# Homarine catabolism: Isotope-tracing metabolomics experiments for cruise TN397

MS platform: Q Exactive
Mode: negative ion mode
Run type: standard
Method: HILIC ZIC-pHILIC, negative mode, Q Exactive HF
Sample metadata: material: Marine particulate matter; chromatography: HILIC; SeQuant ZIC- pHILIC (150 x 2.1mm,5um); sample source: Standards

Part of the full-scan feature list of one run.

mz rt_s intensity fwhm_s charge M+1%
137.0461 738 6.9e4 15 - -
141.0549 738 4.7e4 13 - -
176.0826 738 4.5e4 26 - -
267.0483 739 4.1e5 20 1 12
124.0065 740 2.4e5 11 - -
206.0090 740 6.8e4 12 - -
129.0549 740 5.9e4 124 - -
103.9980 740 3.7e4 20 - -
166.0617 741 9.8e4 32 - -
72.9920 741 8.4e4 16 - -
142.0403 741 7.7e4 20 - -
129.0297 741 6.7e4 28 - -
95.0604 741 6.1e4 46 - -
228.0890 741 5.2e4 29 - -
204.0888 741 4.9e4 6 - -
76.9869 742 4.8e5 4 - -
107.0241 742 3.5e5 38 - -
108.0193 742 3.1e5 7 - -
65.9974 742 2.8e5 14 - -
69.0083 742 2.6e5 9 - -
162.0667 742 2.3e5 15 - -
76.0029 742 2.3e5 5 - -
111.0190 742 2.1e5 44 - -
114.0187 742 2.0e5 15 - -
67.0290 742 1.9e5 13 - -
125.0347 742 1.8e5 16 - -
108.0557 742 1.8e5 6 - -
172.0624 742 1.7e5 10 - -
144.0560 742 1.5e5 16 - -
187.0622 742 1.3e5 15 - -
96.0081 742 1.2e5 6 - -
146.0353 742 1.2e5 44 - -
133.0399 742 1.1e5 36 - -
140.0458 742 1.1e5 11 - -
104.0244 742 1.1e5 6 - -
135.0304 742 9.7e4 19 - -
162.0779 742 9.5e4 13 - -
185.0829 742 9.0e4 17 - -
190.0732 742 8.7e4 6 - -
139.0506 742 8.6e4 15 - -
